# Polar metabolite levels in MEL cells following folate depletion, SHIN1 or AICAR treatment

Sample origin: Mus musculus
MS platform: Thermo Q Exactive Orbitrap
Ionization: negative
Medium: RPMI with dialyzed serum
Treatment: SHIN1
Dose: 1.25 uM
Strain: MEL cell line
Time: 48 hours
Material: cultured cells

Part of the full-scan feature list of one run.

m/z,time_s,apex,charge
197.807,516,1.3e6,-
291.035,518,2.5e7,1
191.019,518,1.7e7,1
335.042,518,1.5e7,1
129.019,518,1.0e7,1
289.037,518,5.6e6,1
145.019,518,4.7e6,-
334.046,518,3.7e6,-
144.006,518,2.2e6,-
128.035,518,1.9e6,-
145.022,518,1.7e6,-
215.032,518,1.7e6,-
190.035,518,1.1e6,-
147.018,521,6.6e6,-
391.032,521,2.1e6,-
379.032,521,1.7e6,-
288.040,521,1.5e6,-
323.042,523,3.7e6,1
161.009,528,6.7e6,1
275.040,528,4.0e6,1
118.051,528,3.2e6,-
89.024,528,2.4e6,-
207.051,528,1.4e6,-
305.032,528,1.1e6,-
154.062,530,1.9e6,1
249.042,530,9.8e5,1
201.051,532,1.3e7,1
345.074,532,3.2e6,1
88.040,532,2.8e6,-
153.019,532,2.5e6,1
141.030,532,1.3e6,-
350.072,532,1.3e6,-
315.056,532,1.2e6,-
99.009,534,1.2e6,-
439.148,534,1.1e6,1
130.051,537,1.9e7,1
171.006,537,8.2e6,1
318.095,537,7.4e6,1
94.980,537,5.2e6,-
211.001,537,1.9e6,1
256.095,537,1.6e6,1
197.022,537,1.5e6,1
165.040,539,4.1e7,1
309.063,539,2.3e7,1
339.074,539,9.8e6,1
308.067,539,5.9e6,-
338.077,539,2.5e6,-
353.089,539,1.3e6,1
155.994,541,9.4e6,1
353.053,541,1.4e6,1
147.030,543,1.5e6,1
323.079,543,1.5e6,1
259.009,543,1.1e6,1
185.020,548,4.8e6,1
113.035,548,3.6e6,1
346.055,553,9.9e5,1
304.067,555,7.4e6,1
167.043,555,1.1e6,-
165.019,555,1.0e6,1
145.062,557,3.6e7,1
319.047,557,4.6e6,1
128.035,557,3.6e6,1
127.051,557,2.3e6,1
367.051,557,1.1e6,1
318.051,557,1.0e6,-
662.102,559,7.0e6,1
540.052,559,3.3e6,1
113.035,562,2.6e6,-
351.056,562,1.3e6,-
175.024,564,1.8e8,1
131.046,564,1.8e7,1
145.014,564,4.6e6,-
115.003,564,3.7e6,1
174.017,564,2.9e6,-
278.056,564,2.7e6,-
362.036,566,3.3e7,1
86.024,566,3.2e6,1
359.042,566,2.1e6,1
185.995,568,1.9e6,-
186.004,571,2.2e8,1
114.019,571,8.8e7,1
141.006,571,4.6e6,1
142.014,571,2.5e6,1
373.016,573,2.6e7,1
394.998,573,3.3e6,1
389.011,573,1.9e6,1
104.035,573,1.5e6,-
207.986,573,1.4e6,-
371.000,573,1.1e6,1
279.052,578,8.2e6,1
94.980,578,5.1e6,-
278.056,578,2.0e6,-
74.025,578,1.0e6,-
102.056,580,9.8e5,-
104.035,582,1.2e7,1
306.076,582,4.9e6,1
74.025,582,1.8e6,-
173.020,582,1.1e6,-
318.046,584,1.3e7,1
214.048,584,6.1e6,1
193.035,584,3.7e6,1
105.019,584,3.4e6,-
316.067,584,1.0e6,-
203.019,587,2.9e6,1
168.027,587,2.6e6,1
318.083,587,1.6e6,-
305.051,587,1.2e6,-
146.046,589,4.3e8,1
128.035,589,5.9e7,1
102.056,589,2.2e7,1
315.080,589,3.9e6,1
96.969,589,3.4e6,-
152.059,589,3.3e6,-
147.043,589,1.5e6,-
329.111,591,3.3e6,1
146.040,591,2.5e6,-
174.040,591,1.4e6,-
408.078,594,1.8e7,1
244.059,594,4.6e6,1
182.058,594,4.6e6,1
278.088,598,2.0e6,1
132.030,600,6.0e7,1
75.009,600,4.0e6,1
137.040,600,3.7e6,-
435.078,600,2.5e6,1
364.069,600,1.5e6,1
335.042,600,1.1e6,1
154.012,600,1.0e6,-
337.106,603,3.0e6,1
322.078,603,2.7e6,1
308.079,603,2.0e6,1
164.056,605,3.9e7,1
229.011,605,1.3e6,-
304.067,605,1.1e6,1
274.056,607,6.0e6,1
89.024,610,3.7e6,-
426.022,610,2.9e6,1
115.003,610,1.6e6,1
337.055,612,8.5e6,1
71.014,612,1.1e6,-
147.030,614,7.9e6,1
606.074,616,1.4e7,1
94.980,616,5.7e6,-
89.024,616,4.1e6,1
302.533,616,3.1e6,2
279.052,619,5.0e6,1
117.019,619,3.3e6,1
335.042,619,1.5e6,1
353.053,619,1.3e6,1
100.004,619,1.1e6,-
278.056,619,1.1e6,-
168.990,619,1.1e6,-
258.038,621,1.8e6,1
87.009,623,1.7e6,1
231.014,623,1.2e6,1
231.050,623,9.9e5,1
191.019,626,8.5e6,1
129.019,626,4.5e6,1
209.030,626,1.6e6,1
163.025,630,3.3e6,1
207.014,630,3.0e6,1
347.040,633,9.9e5,1
185.009,635,1.1e6,-
105.019,637,3.4e7,1
229.011,637,1.3e6,1
320.030,637,1.3e6,-
103.003,640,1.1e6,-
94.980,642,6.3e6,-
185.020,642,1.4e6,1
105.019,644,1.3e8,1
96.969,644,5.0e6,-
321.027,644,4.9e6,-
206.030,644,4.3e6,1
174.004,644,4.0e6,1
392.027,644,2.9e6,1
130.014,644,2.9e6,1
112.004,644,2.5e6,1
396.971,644,1.9e6,1
102.019,644,1.8e6,1
376.997,644,1.3e6,1
363.001,646,9.7e7,1
177.004,646,2.5e7,1
362.005,646,2.3e7,-
86.025,646,5.2e6,1
106.022,646,4.6e6,-
355.015,646,3.9e6,1
115.003,646,3.2e6,-
333.059,646,3.1e6,1
133.014,649,3.6e7,1
319.011,649,5.7e6,1
114.019,649,2.5e6,-
158.009,649,2.5e6,1
318.015,649,1.4e6,-
198.986,649,1.0e6,1
179.056,653,6.4e6,1
75.009,653,4.8e6,-
170.993,653,1.0e6,-
393.011,656,5.6e7,1
392.015,656,1.4e7,-
75.009,658,1.2e7,1
